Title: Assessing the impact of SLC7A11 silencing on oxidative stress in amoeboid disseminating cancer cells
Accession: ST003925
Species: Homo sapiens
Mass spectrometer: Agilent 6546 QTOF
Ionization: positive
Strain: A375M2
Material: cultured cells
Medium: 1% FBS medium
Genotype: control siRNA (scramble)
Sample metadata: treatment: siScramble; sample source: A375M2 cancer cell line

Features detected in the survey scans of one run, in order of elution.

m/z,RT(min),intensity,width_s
198.918,7.27,4.8e3,82
818.699,7.27,3.3e3,40
356.911,7.27,2.7e3,18
1000.678,7.27,2.5e3,54
388.840,7.29,3.2e3,85
862.660,7.29,3.1e3,87
162.919,7.29,2.7e3,29
786.753,7.32,3.5e3,25
168.912,7.32,3.0e3,38
884.646,7.32,2.9e3,62
167.117,7.32,2.9e3,9
180.942,7.32,2.5e3,23
590.809,7.34,4.4e3,9
572.855,7.34,3.7e3,75
516.806,7.34,2.7e3,11
160.180,7.34,2.6e3,87
185.892,7.36,6.3e3,7
802.738,7.36,4.7e3,37
764.793,7.36,4.3e3,6
402.858,7.36,2.5e3,36
566.862,7.36,2.5e3,10
421.834,7.38,2.5e3,32
418.879,7.39,6.1e3,11
173.078,7.39,5.6e3,11
440.857,7.39,4.6e3,9
230.047,7.39,4.2e3,5
846.689,7.39,3.2e3,32
109.004,7.41,6.2e3,14
247.074,7.41,5.3e3,4
241.117,7.41,4.9e3,6
172.096,7.41,4.5e3,21
840.689,7.41,3.6e3,11
201.069,7.41,3.3e3,4
255.096,7.41,2.5e3,5
418.867,7.43,5.3e3,11
195.122,7.43,2.8e3,4
692.710,7.43,2.5e3,17
396.886,7.44,6.5e3,17
830.727,7.44,3.3e3,85
409.853,7.44,2.7e3,12
654.782,7.44,2.6e3,7
122.913,7.46,4.1e3,35
392.883,7.46,3.2e3,94
280.863,7.46,3.0e3,103
227.100,7.46,2.7e3,45
414.849,7.48,4.8e3,20
552.861,7.48,2.8e3,10
808.755,7.49,4.6e3,22
256.114,7.49,3.7e3,36
202.106,7.49,3.6e3,11
742.808,7.49,3.0e3,60
567.931,7.49,2.5e3,17
316.853,7.51,2.6e3,59
298.882,7.51,2.6e3,12
396.894,7.53,5.8e3,11
394.840,7.53,4.4e3,11
235.074,7.54,6.2e3,4
394.866,7.54,2.8e3,9
334.863,7.54,2.7e3,152
332.857,7.56,5.3e3,57
230.048,7.56,5.2e3,4
594.845,7.56,3.6e3,31
198.911,7.56,3.2e3,32
413.851,7.56,3.1e3,22
233.099,7.58,4.2e3,6
430.829,7.58,3.0e3,21
638.808,7.58,2.7e3,63
304.873,7.58,2.6e3,7
174.978,7.59,5.8e3,13
444.802,7.59,2.7e3,12
612.783,7.61,3.5e3,90
524.813,7.61,2.8e3,58
959.982,7.61,2.8e3,30
596.820,7.61,2.6e3,54
129.946,7.63,4.8e3,10
105.953,7.63,4.7e3,10
177.904,7.63,4.3e3,4
670.724,7.63,3.0e3,7
198.962,7.64,5.1e3,75
231.015,7.64,4.9e3,20
375.904,7.64,3.7e3,95
654.760,7.64,3.4e3,9
512.780,7.64,3.2e3,35
862.660,7.64,3.1e3,47
462.835,7.64,2.8e3,12
670.742,7.64,2.8e3,7
324.868,7.64,2.7e3,22
676.758,7.64,2.7e3,16
134.922,7.64,2.6e3,69
159.963,7.64,2.5e3,42
104.958,7.64,2.5e3,24
348.850,7.66,2.6e3,163
466.780,7.68,3.4e3,34
436.821,7.68,3.1e3,117
257.056,7.69,5.8e3,5
462.843,7.69,3.3e3,29
786.766,7.71,3.9e3,55
420.840,7.71,3.0e3,54
550.881,7.71,2.5e3,36
409.852,7.73,2.5e3,12
320.851,7.74,5.8e3,119
398.883,7.74,3.7e3,17
802.721,7.74,3.3e3,7
545.952,7.74,2.7e3,13
638.801,7.74,2.5e3,88
959.961,7.76,5.3e3,60
181.930,7.76,4.2e3,32
138.091,7.76,4.1e3,8
376.903,7.78,4.6e3,13
186.112,7.78,4.0e3,14
268.918,7.78,3.3e3,13
748.824,7.78,2.6e3,66
808.744,7.79,4.1e3,30
177.974,7.79,3.1e3,16
510.821,7.79,2.8e3,9
413.850,7.81,3.8e3,98
664.715,7.81,3.3e3,8
198.910,7.81,3.3e3,12
978.694,7.81,2.7e3,28
314.845,7.81,2.5e3,22
421.834,7.81,2.5e3,18
201.101,7.83,3.3e3,18
496.801,7.83,3.1e3,60
177.904,7.83,2.6e3,9
654.775,7.84,4.2e3,18
642.745,7.84,4.0e3,7
436.828,7.84,3.0e3,14
162.919,7.86,3.8e3,16
288.909,7.86,3.5e3,93
572.844,7.86,3.1e3,17
241.964,7.86,3.0e3,96
241.117,7.86,2.9e3,5
340.845,7.88,4.9e3,6
846.694,7.88,3.3e3,26
304.873,7.88,3.0e3,41
654.759,7.89,4.5e3,7
126.127,7.89,4.0e3,41
846.708,7.89,2.8e3,34
298.881,7.89,2.7e3,29
122.963,7.89,2.5e3,52
216.921,7.91,5.0e3,91
332.886,7.91,3.2e3,42
472.801,7.91,2.5e3,17
245.185,7.93,4.8e3,5
275.887,7.93,2.8e3,31
130.065,7.93,2.5e3,24
396.898,7.94,6.4e3,29
959.965,7.94,4.8e3,11
174.877,7.96,6.8e3,188
107.048,7.96,5.2e3,4
518.793,7.96,4.4e3,33
296.917,7.96,3.1e3,19
218.949,7.96,2.8e3,124
274.895,7.96,2.7e3,62
166.086,7.96,2.5e3,7
642.737,7.98,6.2e3,176
240.968,7.98,3.5e3,46
416.839,7.98,3.3e3,10
280.161,7.98,2.8e3,8
125.036,7.98,2.6e3,10
332.830,7.99,4.7e3,5
462.846,7.99,3.4e3,24
358.882,7.99,2.7e3,71
282.904,8.01,5.1e3,145
226.897,8.01,4.4e3,72
391.884,8.01,3.3e3,79
244.875,8.01,3.2e3,11
1038.624,8.01,2.5e3,25
277.125,8.03,5.0e3,6
780.752,8.03,4.4e3,188
862.661,8.03,2.9e3,85
1000.675,8.03,2.5e3,62
380.868,8.04,3.9e3,83
268.915,8.04,3.5e3,9
216.913,8.04,3.2e3,18
676.749,8.04,3.2e3,50
890.657,8.06,3.2e3,83
316.853,8.06,2.6e3,82
484.825,8.06,2.6e3,31
518.797,8.08,4.1e3,22
780.745,8.08,3.5e3,9
868.666,8.08,2.5e3,12
545.950,8.09,3.1e3,18
366.856,8.09,3.0e3,32
112.112,8.09,2.6e3,51
830.737,8.11,2.9e3,24
356.884,8.11,2.8e3,68
207.923,8.13,4.4e3,46
466.775,8.13,3.2e3,121
824.726,8.13,3.2e3,26
414.862,8.13,3.0e3,71
540.777,8.14,2.5e3,141
670.735,8.16,4.9e3,102
840.682,8.16,3.4e3,55
110.940,8.16,3.0e3,49
572.860,8.18,3.6e3,31
742.807,8.18,2.7e3,54
358.105,8.19,6.7e3,5
670.745,8.19,3.1e3,17
120.080,8.19,2.5e3,7
647.048,8.21,5.8e3,5
158.026,8.21,4.9e3,4
959.968,8.21,4.1e3,10
248.065,8.23,6.5e3,8
616.822,8.23,3.8e3,13
594.846,8.23,3.2e3,23
332.833,8.23,2.8e3,22
414.852,8.24,4.1e3,17
440.850,8.24,3.8e3,11
217.913,8.24,3.0e3,10
818.700,8.24,2.8e3,61
392.884,8.24,2.8e3,25
868.688,8.24,2.7e3,53
664.726,8.24,2.6e3,19
824.703,8.26,3.6e3,17
590.796,8.26,3.5e3,12
197.128,8.26,3.0e3,6
402.860,8.26,2.5e3,21
922.005,8.28,6.1e3,37
412.877,8.28,5.9e3,9
432.820,8.28,3.7e3,48
802.716,8.29,2.7e3,6
287.068,8.31,3.8e3,11
144.080,8.31,3.0e3,8
466.785,8.31,2.7e3,16
471.084,8.31,2.7e3,10
1022.659,8.31,2.5e3,89
764.786,8.33,4.7e3,149
634.768,8.33,2.6e3,58
546.793,8.34,2.7e3,71
286.914,8.36,2.5e3,149
340.846,8.38,3.1e3,9
268.916,8.38,3.0e3,22
978.681,8.38,2.6e3,26
216.122,8.38,2.5e3,7
396.885,8.39,6.8e3,34
802.731,8.39,5.0e3,78
802.746,8.39,3.2e3,10
397.304,8.41,4.8e3,4
416.835,8.41,3.8e3,98
978.698,8.41,3.1e3,24
174.978,8.41,3.0e3,22
321.150,8.43,5.7e3,9
840.669,8.43,3.1e3,22
216.913,8.43,2.8e3,47
654.769,8.44,5.2e3,185
258.169,8.44,2.6e3,7
846.692,8.46,4.1e3,46
786.778,8.46,3.1e3,22
830.725,8.46,3.0e3,13
198.912,8.48,3.3e3,20
298.881,8.48,3.1e3,10
840.693,8.48,2.8e3,27
420.839,8.48,2.7e3,43
342.836,8.48,2.6e3,28
306.890,8.49,2.8e3,25
959.972,8.49,2.7e3,19
332.857,8.51,3.5e3,35
1022.651,8.51,2.9e3,14
808.735,8.51,2.8e3,14
456.840,8.51,2.8e3,13
430.830,8.53,3.0e3,6
302.902,8.53,2.6e3,12
612.784,8.54,3.4e3,69
376.843,8.54,3.3e3,36
232.153,8.54,3.2e3,5
145.909,8.54,2.9e3,17
868.677,8.54,2.9e3,104
271.916,8.56,3.1e3,88
824.722,8.56,3.1e3,16
1000.679,8.56,2.8e3,51
304.874,8.56,2.6e3,24
185.892,8.58,5.0e3,11
664.719,8.58,4.3e3,100
786.750,8.58,2.5e3,10
314.878,8.59,6.5e3,5
764.779,8.59,3.3e3,14
195.110,8.59,3.3e3,13
884.645,8.59,2.6e3,36
332.887,8.61,3.3e3,7
962.732,8.61,3.2e3,36
240.892,8.61,2.6e3,14
306.889,8.61,2.6e3,11
786.767,8.63,4.0e3,62
236.909,8.64,6.2e3,21
414.849,8.64,3.9e3,10
231.118,8.64,3.0e3,12
462.830,8.64,2.5e3,7
572.857,8.66,4.8e3,50
348.849,8.66,2.7e3,64
333.851,8.66,2.7e3,14
830.720,8.66,2.7e3,7
321.872,8.68,4.9e3,8
352.935,8.68,4.7e3,8
227.174,8.68,4.6e3,5
133.075,8.68,3.3e3,8
282.904,8.69,5.4e3,201
552.855,8.69,3.8e3,69
550.865,8.69,3.2e3,23
550.881,8.69,3.1e3,42
436.828,8.69,2.8e3,22
216.917,8.69,2.7e3,8
654.774,8.71,4.6e3,8
224.886,8.71,3.2e3,10
692.718,8.71,2.6e3,105
365.177,8.73,5.1e3,7
808.745,8.73,3.6e3,83
664.725,8.73,3.4e3,20
574.833,8.73,3.2e3,54
670.734,8.74,4.8e3,38
462.839,8.74,3.9e3,29
534.761,8.74,2.8e3,97
393.973,8.76,3.0e3,5
574.841,8.76,2.8e3,25
182.918,8.76,2.7e3,22
302.901,8.76,2.7e3,19
524.806,8.76,2.6e3,34
566.863,8.76,2.5e3,10
228.924,8.78,5.3e3,15
455.310,8.78,3.4e3,6
158.081,8.78,3.2e3,4
380.867,8.78,3.0e3,27
226.055,8.78,2.7e3,4
628.749,8.78,2.5e3,29
846.693,8.79,3.2e3,7
594.848,8.79,2.6e3,11
198.918,8.81,3.8e3,105
478.815,8.81,3.3e3,10
524.814,8.81,2.8e3,73
430.826,8.81,2.5e3,15
118.065,8.83,3.6e3,3
420.853,8.84,4.2e3,20
220.922,8.84,3.7e3,82
590.794,8.84,3.4e3,9
862.664,8.84,3.3e3,30
392.885,8.84,2.9e3,50
124.086,8.86,4.6e3,8
676.752,8.86,4.3e3,40
394.840,8.86,3.9e3,12
356.893,8.86,3.7e3,99
764.776,8.86,3.2e3,24
226.896,8.88,4.0e3,36
818.700,8.88,3.0e3,14
129.946,8.88,2.8e3,28
670.746,8.89,3.6e3,15
868.675,8.89,2.7e3,27
824.718,8.91,3.9e3,12
261.143,8.91,3.7e3,6
207.924,8.91,3.6e3,7
550.870,8.93,3.6e3,45
226.900,8.93,2.9e3,5
884.636,8.93,2.5e3,26
393.245,8.94,5.9e3,5
106.948,8.94,4.0e3,28
780.759,8.94,3.1e3,17
398.887,8.94,3.0e3,15
314.879,8.96,3.9e3,28
676.740,8.96,3.2e3,44
518.792,8.98,3.5e3,53
352.873,8.98,2.6e3,62
158.096,8.99,6.6e3,7
146.059,8.99,2.9e3,9
502.820,8.99,2.8e3,44
742.808,8.99,2.7e3,39
409.202,9.01,5.6e3,7
231.119,9.01,2.8e3,6
211.143,9.03,5.9e3,5
275.146,9.03,3.1e3,7
332.856,9.03,3.0e3,16
380.867,9.03,3.0e3,90
352.338,9.04,4.0e3,43
959.961,9.04,3.5e3,26
852.712,9.04,2.8e3,64
344.226,9.04,2.6e3,5
1006.691,9.04,2.5e3,28
365.157,9.06,3.8e3,5
144.080,9.06,3.4e3,7
159.149,9.06,3.0e3,5
466.777,9.06,3.0e3,74
177.974,9.08,2.8e3,13
231.015,9.08,2.7e3,21
456.841,9.09,3.1e3,7
356.886,9.09,3.0e3,8
216.914,9.11,3.5e3,49
748.818,9.11,3.0e3,42
638.798,9.11,2.6e3,45
648.743,9.13,4.5e3,8
414.851,9.13,3.9e3,18
550.870,9.13,3.6e3,54
818.695,9.13,2.6e3,19
852.712,9.13,2.6e3,25
147.091,9.14,6.4e3,5
616.812,9.14,2.6e3,27
206.929,9.16,4.8e3,7
478.811,9.16,3.5e3,8
174.978,9.16,2.7e3,17
286.880,9.16,2.7e3,54
304.874,9.18,2.8e3,8
462.830,9.18,2.6e3,36
824.713,9.19,4.8e3,100
